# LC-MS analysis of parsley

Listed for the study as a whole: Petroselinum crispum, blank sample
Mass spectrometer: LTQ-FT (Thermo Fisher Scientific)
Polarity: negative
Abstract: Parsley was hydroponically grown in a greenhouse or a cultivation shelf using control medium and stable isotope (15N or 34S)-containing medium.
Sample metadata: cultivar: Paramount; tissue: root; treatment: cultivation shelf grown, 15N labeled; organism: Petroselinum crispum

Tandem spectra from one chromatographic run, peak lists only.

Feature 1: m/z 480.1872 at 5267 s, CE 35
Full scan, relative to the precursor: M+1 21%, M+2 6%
399.1420:100 355.2813:93 281.2175:82 174.8471:79 417.1826:77 282.1702:73 463.4584:55 433.5072:29 381.1978:24 337.6676:19 435.3172:19 394.2607:18 416.3877:14 310.9728:14

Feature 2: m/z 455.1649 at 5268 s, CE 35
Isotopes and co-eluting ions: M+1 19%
174.9608:100 355.2292:35 399.0786:17 356.2397:15 175.9932:14 339.2607:12 408.3643:9 357.3622:8 399.9981:8 417.2466:8 313.2969:7 381.1960:5 209.1485:4 337.3108:4

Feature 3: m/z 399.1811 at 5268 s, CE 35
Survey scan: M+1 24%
355.2422:100 327.3652:8 209.0517:6 337.2394:6 381.2970:5 325.3284:5 339.3597:5 369.2737:4 295.2352:4 353.3406:3 311.3034:3 371.2379:2 179.0376:2 341.3298:2

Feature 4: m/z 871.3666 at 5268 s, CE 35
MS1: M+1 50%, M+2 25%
854.7958:100 484.0453:71 772.3450:65 697.1176:58 341.8244:54 590.8878:53 716.7308:46 671.2573:43 596.4103:39 573.7866:38 498.3608:32 834.8069:26 611.5494:26 560.2062:21

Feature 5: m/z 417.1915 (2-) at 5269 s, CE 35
297.2554:100 299.2524:91 399.0337:49 373.3168:35 355.2021:32 357.3377:24 325.2575:14 313.2679:13 185.0817:8 369.3332:6 159.0836:6 371.2287:6 311.3132:5 329.2798:5

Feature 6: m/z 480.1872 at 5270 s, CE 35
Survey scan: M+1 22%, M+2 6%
417.2489:100 281.3108:83 255.3071:63 174.9782:54 461.6608:49 399.1878:48 354.7155:32 463.7932:30 395.1921:29 339.1069:25 274.0538:22 394.2445:15 421.0510:14 233.1740:13

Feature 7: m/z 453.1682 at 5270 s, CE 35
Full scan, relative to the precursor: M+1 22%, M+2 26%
174.9403:100 355.2253:31 398.9993:18 175.9682:13 408.3283:13 356.2416:12 339.2537:11 357.2052:10 400.0388:9 417.2953:6 313.2724:6 340.2787:6 311.2370:4 381.2921:4

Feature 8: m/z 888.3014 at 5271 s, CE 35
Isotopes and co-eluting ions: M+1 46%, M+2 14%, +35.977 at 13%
828.1290:100 768.1159:24 526.1060:4 586.2366:3 498.2560:3

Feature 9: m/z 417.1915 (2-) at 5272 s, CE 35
297.2796:100 299.2202:71 399.0827:48 355.3135:36 357.2543:27 373.3075:26 325.3541:11 329.3410:10 311.1752:9 185.0487:9 339.2033:7 301.3565:6 327.2000:6 313.2378:5

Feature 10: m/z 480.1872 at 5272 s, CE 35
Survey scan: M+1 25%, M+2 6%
175.1025:100 417.2125:84 339.3072:77 355.2521:45 398.8606:44 461.3773:29 462.1848:23 435.4002:22 433.3806:19 436.2753:18 359.1914:18 348.1476:18 311.0712:18 168.9874:17

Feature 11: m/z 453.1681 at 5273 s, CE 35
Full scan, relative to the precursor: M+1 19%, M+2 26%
174.9561:100 355.2224:37 399.0514:18 408.2954:16 356.3166:16 176.0511:13 357.2649:11 339.3125:11 400.0281:11 417.1365:8 313.2110:6 340.1966:5 418.1653:4 381.4030:4

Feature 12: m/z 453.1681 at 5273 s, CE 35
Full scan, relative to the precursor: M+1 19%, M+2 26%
174.9222:100 355.2448:29 356.2492:22 399.0448:18 407.3648:16 176.0360:15 400.0405:12 339.2411:11 340.3002:9 417.1090:8 408.4109:6 418.2140:4 358.3685:4 381.1295:4

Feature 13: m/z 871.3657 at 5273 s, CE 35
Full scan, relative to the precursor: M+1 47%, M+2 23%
799.1924:100 514.3014:91 853.5200:87 513.7001:79 542.0996:52 653.0496:50 854.6101:45 800.5429:43 837.6373:41 541.1783:39 843.3776:34 461.3464:29 732.6248:23 665.5682:20

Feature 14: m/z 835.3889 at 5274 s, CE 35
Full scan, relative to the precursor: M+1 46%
788.8072:100 816.6176:37 817.2881:35 505.5380:33 804.4523:33 798.3188:31 541.6586:28 789.5411:26 481.1004:25 807.7674:25 398.7588:23 715.3802:21 695.5165:21 510.2943:20

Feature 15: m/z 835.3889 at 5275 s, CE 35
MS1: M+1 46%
506.1151:100 791.5018:81 790.5832:40 507.2468:34 793.2128:15 822.0370:15 649.3877:14 674.7382:12 543.3149:11 638.0324:11 777.6525:10 291.0879:9 807.4810:8 818.5237:8

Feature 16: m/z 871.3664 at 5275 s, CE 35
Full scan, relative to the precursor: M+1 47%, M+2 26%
701.0898:100 839.5086:48 852.8552:38 496.1191:36 812.9715:35 767.3410:34 595.6254:30 844.3244:26 853.4696:24 598.9113:23 827.3949:21 583.2360:16 834.6812:15 835.9025:15

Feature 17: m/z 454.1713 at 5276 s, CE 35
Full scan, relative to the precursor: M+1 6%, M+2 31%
175.0317:100 356.2310:41 355.2136:22 175.9610:18 400.1312:15 407.3784:14 408.3395:12 340.3824:12 398.9980:9 418.2338:9 314.2823:7 417.1623:4 358.3221:4 381.3220:3

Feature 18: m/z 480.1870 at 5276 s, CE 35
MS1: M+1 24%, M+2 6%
255.2798:100 463.3572:47 437.3978:45 400.2860:33 175.0845:23 462.4250:21 417.2469:17 381.6805:17 417.9733:14 434.5095:14 244.9308:11 423.3665:11 435.2750:11 356.2322:9

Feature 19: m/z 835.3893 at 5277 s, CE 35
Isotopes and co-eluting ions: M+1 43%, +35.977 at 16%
817.0593:100 821.4928:36 799.7336:33 519.5619:31 385.3725:29 809.7696:26 816.2376:25 730.3262:25 758.2501:21 812.7505:21 809.0260:17 789.4682:17 487.3108:17 798.6179:11

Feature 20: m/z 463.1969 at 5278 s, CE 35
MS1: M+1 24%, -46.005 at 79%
447.3592:100 295.3128:94 445.4467:57 398.8727:49 448.4472:40 417.3847:32 175.0057:16 355.3754:12 419.3726:7 430.9504:6 444.7862:6 357.2783:5 339.1746:4 373.3380:4

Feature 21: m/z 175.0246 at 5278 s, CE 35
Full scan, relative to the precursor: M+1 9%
114.8795:100 70.8973:8 112.9433:5 130.9572:4 84.8726:4 100.9850:3 86.9348:2

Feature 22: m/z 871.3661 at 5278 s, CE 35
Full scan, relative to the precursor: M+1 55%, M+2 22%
853.8586:100 827.1028:31 853.1502:29 595.4335:28 801.5606:20 705.5137:18 835.8281:16 648.5337:13 309.2505:13 658.5231:12 532.9110:11 808.5524:11 611.0871:10 775.2257:9

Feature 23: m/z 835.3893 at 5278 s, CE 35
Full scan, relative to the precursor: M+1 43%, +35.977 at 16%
790.3838:100 818.4206:45 757.7980:35 778.9511:34 507.3456:27 506.0645:25 772.4111:24 641.2590:23 791.4737:22 611.9365:20 736.1658:20 421.2364:12 747.2692:12 478.2678:11

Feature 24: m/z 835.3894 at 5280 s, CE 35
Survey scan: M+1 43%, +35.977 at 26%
816.8706:100 788.6631:90 820.4990:78 789.4760:78 811.8250:61 611.5032:47 756.2535:47 798.5432:35 812.9739:31 700.6802:27 710.2289:22 686.6851:19 696.7621:19 580.7784:18

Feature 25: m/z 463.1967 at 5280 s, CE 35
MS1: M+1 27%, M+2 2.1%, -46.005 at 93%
445.2396:100 447.4144:84 448.3425:41 417.2481:24 339.1623:24 174.9588:16 357.4070:15 446.1778:14 398.9517:14 294.7706:13 355.2874:12 413.2105:9 389.1744:7 261.1684:7

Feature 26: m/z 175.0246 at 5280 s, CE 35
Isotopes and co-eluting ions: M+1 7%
114.9166:100 71.0041:9 112.9186:7 130.9888:3 85.0027:3 100.9426:3 58.9427:2

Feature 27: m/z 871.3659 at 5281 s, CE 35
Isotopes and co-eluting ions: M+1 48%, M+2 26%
852.7628:100 839.9782:90 824.4716:87 613.9307:87 722.3785:74 369.1703:74 811.1549:49 558.3115:49 790.9875:46 483.2908:42 853.6760:39 832.7665:33 741.3620:28 598.6270:28

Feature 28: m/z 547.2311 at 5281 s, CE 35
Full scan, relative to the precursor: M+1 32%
399.2479:100 529.5051:46 175.1958:37 339.1830:36 243.2410:26 311.3669:25 509.2253:23 501.6845:21 511.5434:20 417.0051:19 532.6286:18 329.0744:14 503.3098:14 189.1884:14

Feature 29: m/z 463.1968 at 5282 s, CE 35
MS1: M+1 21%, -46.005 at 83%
447.2705:100 295.3470:64 445.3420:41 448.3777:37 417.3036:15 399.1406:13 355.3153:11 208.8522:11 457.5201:11 174.9356:10 294.7434:9 389.0882:8 339.2249:7 435.3483:6

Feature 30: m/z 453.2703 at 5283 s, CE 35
175.0493:100 407.3505:73 355.2478:52 399.1939:24 339.3139:20 417.2703:8 357.2891:6 313.2675:5 381.3103:5 369.1248:5 337.3329:4 435.0964:4 299.3277:3 311.2364:3

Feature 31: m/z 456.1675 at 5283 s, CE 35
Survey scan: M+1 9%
174.9757:100 356.1945:55 400.0307:43 410.3454:43 176.1200:27 409.3115:21 382.1913:13 340.1581:12 411.4229:11 358.2758:11 412.2634:8 202.8914:8 314.2708:8 420.4258:7

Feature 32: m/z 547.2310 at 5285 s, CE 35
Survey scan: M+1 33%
529.3667:100 355.3735:77 339.2263:65 398.8065:60 501.3060:56 175.0309:55 528.5666:51 457.3596:47 343.1552:40 515.1987:34 341.1254:33 503.5211:31 475.4651:30 417.3571:30

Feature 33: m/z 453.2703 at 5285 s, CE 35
174.9769:100 407.3619:85 355.2681:44 399.0689:24 339.2552:15 417.2783:9 357.2050:7 313.3051:5 381.3411:5 369.3235:4 311.3222:3 337.3537:3 435.2914:3 329.2444:3

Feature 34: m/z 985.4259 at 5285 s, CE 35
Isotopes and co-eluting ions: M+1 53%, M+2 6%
485.2195:100 727.3922:83 743.2168:54 941.7980:28 501.6030:19 433.2874:15 680.7290:14 407.2638:12 940.1447:11 467.0964:9 938.4996:9 959.5969:9 709.4075:8 389.1706:8

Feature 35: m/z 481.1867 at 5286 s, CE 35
255.3086:100 435.2296:85 463.1735:76 437.3047:34 445.1485:23 175.1472:23 434.3123:22 399.3477:17 281.1893:15 397.1692:14 481.1841:14 413.4977:12 356.2988:12 361.1467:11

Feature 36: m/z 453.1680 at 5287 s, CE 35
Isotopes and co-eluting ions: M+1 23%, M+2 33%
407.3550:100 174.9388:98 355.2432:44 399.1602:15 339.2844:12 417.1267:10 357.2824:9 313.2881:8 435.0383:7 369.2377:5 311.3221:5 255.2790:4 381.3487:3 337.3033:3

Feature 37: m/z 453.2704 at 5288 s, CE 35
407.3312:100 175.0113:71 355.3421:32 399.2782:13 339.2303:11 313.1973:7 417.2387:6 357.1439:6 435.0975:6 398.6728:3 369.3895:3 299.2127:3 311.2731:3 381.4017:2

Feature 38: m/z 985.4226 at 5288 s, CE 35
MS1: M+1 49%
743.2690:100 485.2303:66 683.3481:52 727.1066:46 407.2386:36 730.0932:28 467.3717:21 433.2193:18 585.2611:16 950.8812:16 817.2474:15 742.0358:13 362.3359:12 941.2532:11

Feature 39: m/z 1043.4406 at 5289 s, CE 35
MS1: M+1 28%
1025.5266:100 327.1694:42 692.0834:41 1029.9364:37 905.5088:36 1009.9143:31 347.3622:30 783.0398:30 801.6547:28 475.2253:28 929.6251:26 523.3138:21 790.1860:20 543.5287:16

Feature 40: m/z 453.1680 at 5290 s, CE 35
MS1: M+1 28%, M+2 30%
407.3351:100 174.9613:64 355.2950:38 399.1148:18 339.2114:10 435.0761:6 417.2338:6 313.2833:6 381.3240:5 311.1905:5 357.3434:5 299.1675:3 337.2701:2 209.1407:2

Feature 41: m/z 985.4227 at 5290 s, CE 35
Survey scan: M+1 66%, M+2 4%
941.5245:100 485.2566:98 727.3461:94 743.4283:81 709.5153:66 451.1611:59 683.5254:58 433.1326:54 484.6519:46 967.3284:38 649.6180:36 857.4235:33 950.8210:30 589.6861:30

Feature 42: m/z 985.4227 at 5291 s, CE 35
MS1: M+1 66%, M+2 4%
485.0936:100 743.6417:66 728.5375:46 486.1295:44 727.8990:44 941.9399:43 408.1915:43 707.3395:32 950.7142:29 967.9374:28 699.9167:27 725.2239:22 693.1983:21 691.3778:21

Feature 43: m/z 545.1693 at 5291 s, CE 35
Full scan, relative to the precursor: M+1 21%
513.3578:100 295.3620:79 481.1020:74 509.1233:52 527.1028:42 501.4973:41 498.9111:33 465.4103:32 396.0768:30 175.0373:28 510.5971:24 495.4447:23 482.5225:22 254.9763:19

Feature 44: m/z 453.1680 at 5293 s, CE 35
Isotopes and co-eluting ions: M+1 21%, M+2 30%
407.4786:100 175.0107:55 355.2400:26 406.8352:17 399.0270:13 339.3236:9 417.1684:7 434.9819:6 313.3211:6 357.3445:4 381.3650:3 255.2873:3 373.4441:2 337.3593:2

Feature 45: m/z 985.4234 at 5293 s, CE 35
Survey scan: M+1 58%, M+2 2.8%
728.3068:100 485.2760:86 744.3650:45 933.1461:40 941.2272:31 684.2272:30 587.5529:24 649.4771:23 606.2138:21 451.3792:21 814.6180:18 942.5265:17 520.6449:17 468.2239:17

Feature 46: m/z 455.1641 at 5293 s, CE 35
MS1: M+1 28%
175.0254:100 408.4061:97 409.2910:65 355.3444:43 339.3646:21 437.2117:19 399.1192:18 407.4877:15 411.4302:13 416.9833:11 436.4055:9 381.3254:8 356.7947:6 438.1997:6

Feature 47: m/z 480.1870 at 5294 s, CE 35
255.2996:100 463.3055:77 461.4586:63 462.3167:63 434.2174:51 435.3907:40 444.3103:29 436.3414:29 433.2806:28 471.7199:27 354.1295:25 451.4066:24 394.2826:20 464.1490:16

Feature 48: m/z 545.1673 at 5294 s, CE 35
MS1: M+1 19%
481.1529:100 507.2139:45 501.4518:40 513.2995:34 527.2705:32 295.2435:28 483.3829:25 391.0382:24 482.3044:21 500.5977:21 465.2676:18 495.2735:18 517.0955:18 499.2042:17

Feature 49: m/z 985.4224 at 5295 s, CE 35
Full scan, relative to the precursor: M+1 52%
485.1044:100 649.1977:56 683.1327:54 468.3165:49 440.8818:48 513.2242:42 725.9393:42 744.5989:42 728.5046:37 743.2523:36 668.7251:35 407.2369:31 684.1759:30 942.5146:26

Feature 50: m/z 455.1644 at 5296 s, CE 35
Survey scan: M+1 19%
409.3975:100 408.3758:87 175.0250:86 355.3272:63 339.3312:16 399.2095:15 437.3678:14 411.1927:13 357.2275:10 313.2066:9 407.3769:8 393.3484:7 311.3593:6 436.2295:6

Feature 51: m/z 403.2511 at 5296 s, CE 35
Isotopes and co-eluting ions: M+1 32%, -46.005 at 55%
385.2597:100 357.4285:38 339.3096:29 356.7709:25 359.3894:25 291.2238:10 289.1793:9 375.1009:7 153.0103:6 207.0949:6 150.9206:5 148.8978:5 225.0777:5 334.8339:4

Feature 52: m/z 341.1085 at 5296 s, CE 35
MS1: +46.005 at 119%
323.2368:100 179.0148:95 297.2640:51 199.0238:33 118.9592:27 325.3928:24 255.8538:14 272.9038:12 295.2766:12 142.8388:12 113.0263:11 149.1171:11 280.9255:9 245.1781:8

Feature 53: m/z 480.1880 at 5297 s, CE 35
281.2539:100 461.3760:71 433.4459:69 462.2376:62 435.3980:46 443.3179:37 445.0691:30 418.2286:22 399.1154:22 463.4270:18 405.3857:16 417.5097:14 355.1974:12 423.0733:10

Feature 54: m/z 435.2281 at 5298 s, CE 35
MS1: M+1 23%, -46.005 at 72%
389.3401:100 417.4723:21 371.3416:12 416.7795:6 373.1396:5 403.4310:5 223.1029:3 226.8650:3 241.0513:3 153.0193:2 283.1710:2 399.9377:2 209.0554:2 235.1842:2

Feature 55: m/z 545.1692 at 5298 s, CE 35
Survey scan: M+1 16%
481.1320:100 499.1694:97 513.2433:77 465.2518:56 526.4756:35 498.4487:34 507.0848:31 482.9243:29 447.1303:27 511.1701:24 403.4191:22 341.1809:19 213.1266:19 495.2261:18

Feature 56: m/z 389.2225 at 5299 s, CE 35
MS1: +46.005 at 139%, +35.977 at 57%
371.3437:100 345.2206:19 317.3047:14 209.0234:10 373.3407:10 291.2490:5 275.2700:5 343.2075:4 261.1848:4 259.2101:4 305.1732:4 329.3604:3 333.2835:3 322.7275:3

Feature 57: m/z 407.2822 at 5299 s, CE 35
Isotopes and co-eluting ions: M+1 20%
389.3840:100 343.4193:4

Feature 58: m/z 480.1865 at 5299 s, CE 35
281.3411:100 464.2771:35 434.3966:34 462.3512:30 406.4337:25 474.1682:25 463.4538:22 331.3070:21 255.2569:17 293.3091:16 339.1002:16 418.0999:15 444.3038:15 436.2964:15

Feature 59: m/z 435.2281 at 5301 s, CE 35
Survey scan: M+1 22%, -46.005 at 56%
389.2771:100 416.7840:12 371.4431:8 391.1386:5 389.8955:4 419.2982:4 388.2589:3 399.2778:3 403.2272:3 415.0708:3 235.2072:3 407.4782:3 328.3872:2

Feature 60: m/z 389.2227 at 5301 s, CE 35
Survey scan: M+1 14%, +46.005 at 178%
371.3318:100 317.3547:22 345.2839:17 372.3846:14 373.3787:13 209.1195:11 343.2603:7 275.2096:5 291.1719:5 261.2454:4 126.9218:3 333.2736:3 305.3454:3 190.9230:3

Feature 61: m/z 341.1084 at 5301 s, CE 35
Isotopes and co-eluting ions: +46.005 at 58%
179.0459:100 323.2823:74 325.1896:43 297.2101:37 322.2092:31 324.1663:20 198.9151:17 160.9745:13 207.1419:13 208.2338:12 295.2204:11 118.9319:10 142.9911:10 130.8584:9

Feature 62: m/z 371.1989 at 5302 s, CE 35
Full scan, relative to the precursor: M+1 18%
353.2975:100 181.0919:31 327.2601:28 209.0131:17 325.2609:10 343.3347:10 299.1275:9 207.1785:4 313.3441:4 315.3425:3 341.1316:3 205.0949:3 173.1020:3 335.0569:3

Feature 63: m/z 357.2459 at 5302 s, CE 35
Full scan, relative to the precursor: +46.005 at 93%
339.3081:100 323.3270:12 341.3925:10 285.3037:8 271.1730:7 170.9519:6 311.1777:6 187.0798:6 229.1140:5 313.3009:4 201.2234:3 297.1829:3 315.2335:3 257.2774:2

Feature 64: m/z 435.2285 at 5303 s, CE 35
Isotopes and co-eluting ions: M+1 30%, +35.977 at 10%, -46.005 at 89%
389.3350:100 417.4649:15 403.2106:14 371.2143:8 363.1530:5 385.2956:4 392.2663:4 202.8838:4 399.3826:4 377.0444:3 331.0761:3 407.3456:3 397.2310:3 170.9785:3

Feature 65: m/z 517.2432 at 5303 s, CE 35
499.2112:100 502.2772:99 473.3730:95 500.0107:93 463.2693:89 508.3828:78 277.1842:38 453.5449:32 461.4858:29 428.8848:29 470.9515:23 291.0919:23 186.8139:23 248.2118:22

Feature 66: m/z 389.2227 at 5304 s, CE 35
371.3348:100 345.2246:18 317.3633:17 372.3330:16 373.3107:10 291.2200:6 209.0987:6 333.3212:5 343.1261:5 275.3243:5 193.0889:4 307.3131:3 327.2877:2 261.1729:2

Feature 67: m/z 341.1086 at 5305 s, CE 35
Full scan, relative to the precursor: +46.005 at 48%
179.0770:100 325.1990:39 322.7471:37 161.0351:29 296.7722:26 142.8769:13 199.0190:13 207.1382:11 305.1952:11 280.8303:10 309.1655:10 294.7964:9 225.1569:7 130.8728:7

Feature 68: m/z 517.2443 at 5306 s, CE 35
499.4145:100 474.9979:84 454.4319:79 485.0381:61 425.2587:60 473.4068:47 399.4021:37 471.3005:35 429.5157:34 443.7015:33 502.7719:16 331.2024:14 313.3552:12 513.4890:12

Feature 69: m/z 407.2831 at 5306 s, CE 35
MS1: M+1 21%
389.4421:100 343.3737:5

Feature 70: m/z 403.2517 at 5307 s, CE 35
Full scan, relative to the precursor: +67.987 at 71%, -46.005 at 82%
385.2184:100 359.3897:80 387.4198:72 357.1616:60 339.1888:59 385.9769:9 273.2748:9 299.3062:9 371.3583:9 287.2132:8 375.4171:6 275.2612:6 331.3059:6 341.1205:6

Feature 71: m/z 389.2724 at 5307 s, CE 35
371.3557:100 317.3040:18 373.3998:17 345.2946:16 372.3113:13 343.2106:7 209.1880:6 261.2912:4 291.2690:4 193.1446:3 305.1209:3 259.2807:3 361.3322:3 333.2828:2

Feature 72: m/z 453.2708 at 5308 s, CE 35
407.3051:100 174.9753:12 435.2523:6 355.3357:6 339.1918:3 398.9071:3 417.3264:3

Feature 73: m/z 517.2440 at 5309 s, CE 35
499.4700:100 463.2996:73 388.2150:37 473.3481:33 501.5261:29 362.2899:16 494.4161:15 454.3619:15 399.2033:14 488.8959:11 425.2377:10 514.2546:10 431.3632:9 455.4682:9

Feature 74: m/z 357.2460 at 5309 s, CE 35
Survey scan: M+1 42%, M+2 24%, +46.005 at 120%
339.3047:100 313.2715:14 341.3206:11 299.3352:11 311.3004:8 323.2443:7 297.2314:6 329.3394:6 187.1224:5 285.2632:5 257.1907:4 229.2157:4 321.3242:4 243.2831:4

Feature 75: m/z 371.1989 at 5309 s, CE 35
353.3065:100 181.0962:47 327.3156:18 209.0486:14 325.1885:8 207.1667:7 119.0032:4 272.1682:4 355.1815:3 291.3484:3 335.2748:3 189.1812:3 171.0216:3

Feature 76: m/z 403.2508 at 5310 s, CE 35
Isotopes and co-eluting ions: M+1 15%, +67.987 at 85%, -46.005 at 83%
385.4168:100 387.4398:64 339.2434:46 359.3061:43 356.7874:36 357.3925:24 207.0710:10 375.1306:10 331.3685:9 225.1621:9 165.8888:8 349.1171:8 371.2824:7 309.3105:6

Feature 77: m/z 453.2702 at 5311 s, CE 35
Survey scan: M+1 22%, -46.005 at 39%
407.3614:100 174.9512:14 355.3395:6 398.8945:5 434.9879:3 339.1148:3 417.1699:2

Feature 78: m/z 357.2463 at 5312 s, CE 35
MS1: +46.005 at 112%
339.3016:100 341.3372:13 313.3020:9 315.2918:6 329.1161:6 297.3285:6 271.2968:5 229.1654:4 171.1321:4 215.1013:4 243.2029:4 263.3153:3 311.1847:3 167.0477:3

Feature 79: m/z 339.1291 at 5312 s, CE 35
207.1357:100 321.3748:77 295.1387:33 323.3885:14 183.0105:14 161.0201:10 285.0339:8 311.3232:8 185.2329:5 295.9196:5 293.1703:4 196.8992:4 184.0426:4 275.2923:3

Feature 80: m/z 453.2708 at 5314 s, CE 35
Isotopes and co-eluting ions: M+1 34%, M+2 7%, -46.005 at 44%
407.3409:100 175.0418:13 355.2262:7 435.1787:3 399.0698:2

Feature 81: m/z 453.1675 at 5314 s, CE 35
407.3611:100 174.9447:12 434.9727:6 355.2358:5 398.9964:4

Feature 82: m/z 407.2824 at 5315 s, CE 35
389.3875:100 343.4203:4 329.4062:2

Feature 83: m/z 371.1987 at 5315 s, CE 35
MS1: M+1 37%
353.4206:100 181.0676:82 327.2219:62 352.8198:23 209.0804:16 207.1435:13 231.2614:12 335.2066:12 325.1736:11 355.3387:8 349.3203:8 329.2867:7 311.0728:4 336.9184:4

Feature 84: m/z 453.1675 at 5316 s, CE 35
407.3671:100 175.0386:10 434.9362:5 355.3038:5 339.4015:3

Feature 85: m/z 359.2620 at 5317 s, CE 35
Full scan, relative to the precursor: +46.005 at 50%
341.3288:100 343.3287:5 315.2430:4

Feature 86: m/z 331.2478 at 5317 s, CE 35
313.3890:100 285.0884:54 295.2668:8 286.8931:7 258.9331:7 288.0379:6 171.0045:6 234.8676:6 178.9733:4 218.9875:4 157.1509:3 216.9144:3 299.3752:3 231.0680:3

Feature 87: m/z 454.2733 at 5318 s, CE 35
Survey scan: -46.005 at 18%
408.2549:100 175.1071:5 435.7254:3 176.0710:3 410.3709:2 356.3878:2 200.9993:2

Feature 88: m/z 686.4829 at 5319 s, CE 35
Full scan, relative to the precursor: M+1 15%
279.2512:100 255.3221:46 280.3325:34 669.1960:16 602.2706:12 640.0677:8 668.0531:7 654.2717:7 510.2774:6 642.1548:6 596.4897:5 423.0850:5 406.4893:5 626.3234:4

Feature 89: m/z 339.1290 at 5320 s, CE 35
207.1748:100 321.3337:79 323.2479:30 295.1595:23 183.0431:16 161.0007:9 293.1017:7 277.2001:7 285.1065:5 320.2137:4 184.0690:2 294.2458:2

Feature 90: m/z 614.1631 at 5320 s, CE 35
569.5089:100 568.2668:71 578.4791:65 586.8813:51 576.0820:34 571.3909:34 497.2028:32 387.3173:30 493.6552:28 522.6201:28 202.9901:26 594.2887:25 596.4074:25 567.5797:23

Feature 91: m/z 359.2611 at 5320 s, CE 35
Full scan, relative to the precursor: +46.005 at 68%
341.2951:100 343.2512:3
